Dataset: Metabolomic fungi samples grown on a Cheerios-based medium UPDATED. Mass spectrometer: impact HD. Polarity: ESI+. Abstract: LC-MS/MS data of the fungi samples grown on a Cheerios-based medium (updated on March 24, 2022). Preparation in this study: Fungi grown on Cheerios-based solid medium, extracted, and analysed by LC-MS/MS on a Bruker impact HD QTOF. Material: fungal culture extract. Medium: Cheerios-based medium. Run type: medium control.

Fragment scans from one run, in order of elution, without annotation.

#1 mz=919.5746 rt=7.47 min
intense: m/z 919.5748
faint: m/z 863.5085 917.6093 916.6098 123.0409 864.5214 181.0863 915.6015 443.2239

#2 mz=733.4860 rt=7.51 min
intense: m/z 733.4865
moderate: m/z 673.4656 279.0870 730.5184
faint: m/z 297.0983 674.4696 731.5247 561.3380 207.1022 621.3630 261.0757 195.1001 353.1589 233.0809 239.0904 255.1212 197.0798 251.0920

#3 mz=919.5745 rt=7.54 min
intense: m/z 919.5745
moderate: m/z 916.6089
faint: m/z 917.6141 863.5089 915.6031 123.0411 856.5833 181.0843 197.0802 255.1220 137.0580 223.0981 253.1426 297.1345 237.1063 209.0853 864.5139 857.6081

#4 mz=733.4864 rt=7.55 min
intense: m/z 733.4862
moderate: m/z 279.0869 297.0985 730.5231 673.4669 233.0810 731.5292
faint: m/z 239.0914 674.4696 137.0586 123.0421 261.0764 561.3420 193.0841 237.1101 251.0927 329.1582 621.3571

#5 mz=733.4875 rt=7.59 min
intense: m/z 733.4895
moderate: m/z 239.0919 730.5330 731.5261 279.0894 123.0433 255.1192 209.0779 391.2786 193.0848 195.0988 297.0969 137.0588 197.0788 295.1548 387.2003 237.1096 477.3238

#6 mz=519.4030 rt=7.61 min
intense: m/z 519.4030
moderate: m/z 517.3723
faint: m/z 123.0419 237.1489 181.0859 255.1206 195.0983 197.0797 223.0928 183.0646 235.1304 237.1110 517.3143 209.0790 153.0536 517.2647 193.0813 239.1276

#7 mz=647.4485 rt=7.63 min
intense: m/z 647.4488
moderate: m/z 535.3250
faint: m/z 536.3255 329.1583 537.3397 123.0417 197.0780 137.0571 255.1202 213.0747 181.0836 209.0770 195.1005 237.1109 423.1987 323.1430 193.0848 645.5108

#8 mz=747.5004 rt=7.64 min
intense: m/z 747.5013
moderate: m/z 251.0913 744.5364 687.4804
faint: m/z 635.3739 269.1019 745.5325 205.0862 575.3550 688.4848 252.0940 223.0963 233.0809 137.0566 123.0410 253.1026 181.0836 576.3605

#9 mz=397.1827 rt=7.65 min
intense: m/z 123.0419 267.1191 209.0792 397.1870 207.1028
moderate: m/z 121.0628 265.1102 237.1102 163.0713 181.0864 183.0656 197.0784 195.1005 221.1125 137.0586 239.0884 179.1043 394.3414

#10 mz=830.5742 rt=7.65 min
intense: m/z 830.5730
moderate: m/z 828.5571 770.5530 334.1654 137.0564 209.0809
faint: m/z 223.0947 277.1089 295.1196 123.0414 197.0781 771.5547 774.5483 237.1109 443.2214 337.1661 295.1512 269.1333

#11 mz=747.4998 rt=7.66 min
intense: m/z 747.5009
moderate: m/z 251.0915 744.5364 745.5405 269.1019 687.4778
faint: m/z 635.3784 205.0866 688.4988 575.3553 223.0946 233.0802 123.0417 237.1097 684.5154 137.0576 255.1207 252.0980

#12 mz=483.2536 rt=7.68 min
intense: m/z 123.0417 181.0837 237.1093 209.0792
moderate: m/z 121.0622 137.0568 197.0779 251.1257 193.0830 223.0943 481.2403 179.0682 235.1291 221.1160 295.1523 255.1224 122.0955 481.2761

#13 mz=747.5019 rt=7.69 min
intense: m/z 747.5013
moderate: m/z 269.1028 251.0920 744.5398 687.4816 745.5414
faint: m/z 688.4852 233.0813 575.3554 270.1064 205.0870 635.3737 223.0965 252.0939 187.0753 684.5184 308.1505 515.3345

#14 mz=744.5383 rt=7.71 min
intense: m/z 744.5389
moderate: m/z 251.0918 269.1023 742.5226 687.4814 308.1502 684.5175
faint: m/z 123.0421 632.4183 233.0825 255.1207 223.0970 209.0803 197.0787 237.1097 441.2123 181.0825 137.0571

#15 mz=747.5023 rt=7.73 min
intense: m/z 747.5023 744.5394 251.0914
moderate: m/z 745.5446 269.1032 123.0419 687.4824
faint: m/z 685.5236 195.1002 684.5197 137.0581 252.0972 197.0782 308.1486 237.1120 209.0782 387.1991 205.0872

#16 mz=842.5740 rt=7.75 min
intense: m/z 842.5754
moderate: m/z 346.1659
faint: m/z 782.5533 318.1691 783.5571 364.1741 670.4298 347.1693 300.1588 123.0415 328.1561 730.4578 181.0823 671.4368 137.0570 197.0790 255.1225 325.1580

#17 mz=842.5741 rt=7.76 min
intense: m/z 842.5739
moderate: m/z 346.1657 782.5540
faint: m/z 783.5570 364.1753 318.1708 670.4279 347.1679 730.4504 300.1605 137.0589 123.0421 328.1537 784.5626 722.5318 610.4081 671.4380 209.0785

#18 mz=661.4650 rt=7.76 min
intense: m/z 661.4655
moderate: m/z 549.3408 225.0763 658.5038
faint: m/z 659.5048 601.4452 550.3415 437.2142 489.3179 546.3731 197.0791 329.1604 209.0768 255.1194 179.0703 377.1926 151.0760 602.4464

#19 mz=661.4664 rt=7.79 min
intense: m/z 661.4669
moderate: m/z 225.0764 601.4451 658.5021 549.3411 489.3202
faint: m/z 602.4496 659.5079 207.0663 377.1952 226.0806 161.0603 550.3450 179.0708 490.3232 243.0872 189.0551 197.0800

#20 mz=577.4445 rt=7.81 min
intense: m/z 575.4154 577.4421
moderate: m/z 123.0427 295.1536 193.0832 195.0996 323.1457 181.0845
faint: m/z 269.1377 197.0791 277.1462 291.1573 137.0580 309.1319 311.1481 223.0954 221.1139 293.1388

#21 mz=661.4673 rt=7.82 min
intense: m/z 661.4678
moderate: m/z 225.0769 658.5042 659.5054 601.4449 549.3416 489.3194
faint: m/z 207.0666 602.4551 179.0714 226.0777 546.3807 377.1951 123.0419 550.3458 547.3818 161.0614 181.0843

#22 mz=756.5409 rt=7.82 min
intense: m/z 756.5410
moderate: m/z 320.1512 696.5192
faint: m/z 584.3937 644.4181 321.1559 302.1408 697.5233 256.1326 123.0424 274.1446 645.4177 585.3959 292.1569 237.1109 209.0800 137.0576 472.2721

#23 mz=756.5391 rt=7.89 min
intense: m/z 756.5389
moderate: m/z 123.0411 696.5141
faint: m/z 137.0583 181.0835 644.4117 209.0803 320.1523 223.0946 584.3885 195.1009 387.1987 385.1859 329.1606 283.1155 399.1954 645.4177 237.1128

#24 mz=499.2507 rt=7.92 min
intense: m/z 181.0829 123.0412 237.1117 255.1217 223.0937 195.0989 137.0567
moderate: m/z 197.0773 209.0796 295.1511 177.0906 309.1723 251.1252 253.1070 193.0839 183.0618 367.1701 369.1917

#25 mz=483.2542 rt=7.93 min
intense: m/z 123.0429 237.1095 181.0827
moderate: m/z 209.0768 193.0841 195.0967 179.0658 251.1251 255.1220 122.0962 483.2542 235.1295 223.0931 293.1331 121.0626 309.1332 179.1073 221.1141

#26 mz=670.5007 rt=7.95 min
intense: m/z 670.5009
moderate: m/z 558.3749 446.2495
faint: m/z 559.3808 123.0418 181.0829 195.0986 209.0789 255.1187 137.0580 329.1572 193.0844 237.1122 295.1509 223.0942 267.1215 311.1452 235.1315

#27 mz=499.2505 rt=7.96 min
intense: m/z 123.0412 181.0836
moderate: m/z 137.0577 255.1211 209.0791 179.0693 195.0998 193.0845 121.0628 251.1246 237.1117 295.1490 497.2304 497.2808 197.0788 235.1312 165.0500 307.1520

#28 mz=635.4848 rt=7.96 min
intense: m/z 635.4840
moderate: m/z 329.1581 633.4501
faint: m/z 197.0781 223.0929 255.1173 209.0789 123.0428 181.0840 137.0589 323.1442 183.0617 193.0835 353.2294 313.1661 265.1053 293.1743 330.1628

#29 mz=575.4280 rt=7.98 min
intense: m/z 575.4244
moderate: m/z 463.3030 123.0424
faint: m/z 181.0841 329.1578 572.5068 255.1223 197.0780 137.0578 195.0987 573.4170 573.4911 239.1241 237.1080 269.1382 183.0633 351.1748 311.1476

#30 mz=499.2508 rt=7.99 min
intense: m/z 123.0426 237.1116 181.0835
moderate: m/z 195.0985 209.0775 255.1199 235.1319 251.1255 499.2528 253.1071 179.0683 223.0946 497.2706 137.0577 295.1518 311.1485 193.0831 251.0894

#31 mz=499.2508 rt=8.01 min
intense: m/z 123.0422 181.0831 137.0573 255.1199 195.0999 237.1109 197.0803
moderate: m/z 209.0791 309.1677 251.1261 223.0944 193.0849 295.1513 179.1061 311.1452 253.1077 179.0664 497.2413

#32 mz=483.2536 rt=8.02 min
intense: m/z 181.0833 123.0418 237.1095 137.0583 209.0773
moderate: m/z 179.0687 122.0972 195.1000 223.0954 251.1256 351.1786 483.2538 277.1390 121.0632 235.1297 267.1204 193.0826 291.1556

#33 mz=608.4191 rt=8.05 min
intense: m/z 608.4183
moderate: m/z 605.4236 123.0408 606.4211 137.0571 223.0959
faint: m/z 209.0784 197.0776 237.1104 255.1218 323.1441 251.1253 329.1557 211.0913 179.0708 309.1685 183.0619 295.1515

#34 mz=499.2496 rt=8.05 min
intense: m/z 123.0414 181.0833 255.1213
moderate: m/z 223.0934 137.0578 237.1091 195.0994 499.2514 295.1501 197.0785 209.0804 309.1628 183.0635 193.0834 179.0696 165.0529 235.1322 497.2673

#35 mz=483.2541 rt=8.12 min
intense: m/z 123.0420 237.1101 223.0950 295.1527 209.0786
moderate: m/z 181.0840 122.0959 267.1187 235.1308 197.0784 193.0844 277.1449 177.0869 179.1033 253.1070 265.1060 195.1003 137.0588

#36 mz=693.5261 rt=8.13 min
intense: m/z 693.5266
faint: m/z 411.2700 123.0415 255.1208 197.0773 329.1565 137.0581 181.0838 295.1504 313.1608 237.1131 251.1201 385.1835 323.1457 367.1734 209.0789 183.0607 293.1347

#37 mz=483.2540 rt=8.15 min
intense: m/z 123.0416 237.1113 179.0684 209.0787 223.0936 137.0576 181.0824 255.1180
moderate: m/z 195.0992 193.0839 481.2433 351.1793 235.1324 197.0774 251.1253 353.1936 267.1248 295.1548

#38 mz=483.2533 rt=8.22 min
intense: m/z 123.0411 181.0837 237.1103 137.0580
moderate: m/z 295.1498 195.0974 483.2547 209.0782 277.1401 221.1122 197.0779 223.0956 193.0816 183.0602 235.1302 251.1244 293.1703 179.1045

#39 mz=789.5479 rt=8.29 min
intense: m/z 789.5470
moderate: m/z 279.0878 297.0977 786.5822
faint: m/z 729.5296 787.5883 677.4227 730.5298 617.4012 207.1003 255.1200 123.0406 251.0909 618.4031 181.0838 209.0771 329.1584 385.1807

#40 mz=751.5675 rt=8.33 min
intense: m/z 751.5674
faint: m/z 209.0811 469.3115 137.0591 329.1586 123.0418 295.1518 387.1945 403.1994 337.1625 223.0938 271.1133 255.1214 443.2252 181.0828 197.0777 311.1498 237.1083

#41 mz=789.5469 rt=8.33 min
intense: m/z 789.5458
moderate: m/z 279.0862 297.0980 729.5290
faint: m/z 787.5864 123.0429 786.5852 617.4051 353.1583 730.5305 251.0927 677.4183 295.1496 211.0944 261.0767 235.0924 137.0568 195.0979

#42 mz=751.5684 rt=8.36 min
intense: m/z 751.5677
faint: m/z 123.0415 255.1210 469.3076 387.2016 137.0574 385.1834 181.0844 195.0987 237.1116 329.1552 253.1020 223.0956 197.0770 209.0833 369.1928 381.1908 351.1777

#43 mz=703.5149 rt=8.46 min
intense: m/z 703.5153
moderate: m/z 591.3895
faint: m/z 123.0423 592.3967 137.0575 255.1216 329.1601 479.2628 197.0791 385.1852 267.1224 311.1473 209.0800 341.1592 322.1640 286.1457 253.1085 237.1147

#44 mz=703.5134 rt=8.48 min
intense: m/z 703.5134
moderate: m/z 591.3898
faint: m/z 592.3901 123.0418 329.1611 255.1223 479.2593 137.0575 181.0832 387.2011 385.1827 197.0796 253.1059 223.0944 209.0799 195.1041 399.1998 311.1445

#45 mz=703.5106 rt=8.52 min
intense: m/z 703.5128
moderate: m/z 591.3884 329.1582 197.0760 195.1003 209.0808 267.1194 255.1211 341.1592 181.0831 137.0569
faint: m/z 123.0418 385.1803 350.1625 387.2002 700.5801 237.1101 322.1654

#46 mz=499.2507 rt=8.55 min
intense: m/z 123.0415 237.1101 255.1207 181.0848 137.0572 209.0793
moderate: m/z 183.0649 223.0936 251.1254 179.1039 235.1305 179.0667 195.0981 253.1082 177.0883 121.0622 311.1473 295.1497

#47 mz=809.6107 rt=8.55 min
intense: m/z 809.6100
faint: m/z 527.3584 237.1095 137.0558 193.0833 123.0406 255.1211 195.0990 251.1244 209.0802 393.1921 221.1179 197.0774 411.2005 181.0824 281.1372 385.1849 425.1913

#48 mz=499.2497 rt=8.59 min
intense: m/z 123.0410 181.0845 237.1099 255.1207 195.0988 295.1532 137.0571 251.1263
moderate: m/z 179.0678 253.1048 209.0791 239.1252 197.0797 179.1035 497.2727 309.1657 223.0964 369.1853

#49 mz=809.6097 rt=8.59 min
intense: m/z 809.6072
moderate: m/z 123.0422
faint: m/z 137.0565 195.1019 329.1537 197.0790 255.1217 221.1158 403.1954 181.0836 251.1220 423.2022 209.0808 281.1333 387.2010 461.2376 223.0941 253.1438

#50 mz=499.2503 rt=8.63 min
intense: m/z 181.0840 123.0408 235.1276 237.1079 251.1252 197.0779 137.0592
moderate: m/z 209.0810 163.0726 183.0615 193.0859 195.0978 309.1706 255.1190 267.1198 121.0624 497.2628 165.0543

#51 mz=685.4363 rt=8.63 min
intense: m/z 685.4363

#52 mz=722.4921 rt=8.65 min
intense: m/z 685.4360
moderate: m/z 686.4404 551.3300
faint: m/z 607.3905 495.2672 663.4548 608.3961 552.3338 664.4589

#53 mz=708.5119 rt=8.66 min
intense: m/z 551.3290 495.2686 607.3920 663.4535 608.3929
moderate: m/z 552.3372 664.4579 687.4662 209.0771 496.2671 195.1013 123.0422 439.2057 137.0573 255.1241 381.1841 223.0968 440.2015

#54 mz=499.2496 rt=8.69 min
intense: m/z 181.0844 123.0429 237.1098 209.0798 295.1533 255.1223 137.0585
moderate: m/z 197.0803 195.0987 179.0674 499.2479 223.0954 497.2771 239.0878 253.1376 193.0813 267.1204 221.1125

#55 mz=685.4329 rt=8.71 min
intense: m/z 685.4346
moderate: m/z 123.0416 237.1084 181.0833 195.0989
faint: m/z 329.1543 209.0788 341.1570 385.1816 255.1184 197.0783 369.1867 253.1029 295.1532 251.1223 369.1527 137.0560 325.1619

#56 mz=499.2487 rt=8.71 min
intense: m/z 123.0415 237.1088 181.0826 255.1233 195.0988
moderate: m/z 137.0591 209.0773 223.0945 193.0851 251.1251 197.0771 499.2494 367.1739 235.1305 267.1233 497.2360 253.1058 121.0615

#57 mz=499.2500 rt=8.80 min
intense: m/z 181.0830 123.0414 237.1102
moderate: m/z 251.1263 295.1514 255.1181 137.0569 197.0798 253.1064 209.0796 193.0822 195.1012 221.1152 183.0644 235.1299 499.2485 251.0909 293.1347

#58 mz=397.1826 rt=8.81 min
intense: m/z 123.0422 209.0772 137.0562 267.1219 397.1813 237.1081 121.0632 223.0945 193.0838
moderate: m/z 195.1010 395.2051 207.0967 181.0833 183.0610 179.0681 179.1046 255.1163 269.1310

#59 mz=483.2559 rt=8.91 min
intense: m/z 123.0422 237.1104 181.0835 137.0577
moderate: m/z 209.0779 235.1305 223.0948 255.1188 195.0995 179.0684 193.0826 121.0623 295.1504 138.0619 122.0974 221.1123 267.1200 481.2745

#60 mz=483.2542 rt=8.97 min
intense: m/z 123.0421 237.1099
moderate: m/z 181.0823 209.0788 223.0952 295.1524 122.0958 195.0995 179.0682 255.1228 177.0901 481.2422 165.0526 121.0621 221.1185 193.0853 235.1290 251.1239

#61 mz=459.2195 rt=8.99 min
intense: m/z 457.3488 255.1226 123.0421
moderate: m/z 137.0589 181.0818 183.0632 195.0985 269.1330 197.0780 209.0783 327.1400 121.0645 253.1052 125.0221 459.2256 124.0496 223.0936 193.0782

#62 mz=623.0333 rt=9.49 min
intense: m/z 623.0322 540.0065
moderate: m/z 558.0173 477.9922 393.9691 541.0150 476.0005 455.9859
faint: m/z 413.9787 457.9827 351.9615 415.9731 331.9592 353.9551 329.9600 291.9424

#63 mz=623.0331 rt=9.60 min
intense: m/z 623.0327 540.0054
moderate: m/z 477.9889 558.0165 393.9701 475.9949 455.9872
faint: m/z 541.0054 413.9785 331.9517 415.9724 289.9445 395.9669 351.9594 353.9569 247.9368 352.9476 391.9753

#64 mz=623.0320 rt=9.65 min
intense: m/z 623.0311 540.0074
moderate: m/z 558.0167 477.9900 475.9935 455.9878 393.9689 541.0131
faint: m/z 415.9713 331.9540 351.9655 413.9774 559.0181 245.9355 125.9938 289.9420 394.9751 291.9390

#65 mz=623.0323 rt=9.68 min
intense: m/z 623.0322 540.0073
moderate: m/z 477.9896 558.0182 393.9681 475.9916 455.9888 415.9703
faint: m/z 289.9508 331.9529 541.0092 457.9846 373.9664 269.9372 351.9570 478.9893 413.9759 602.0214
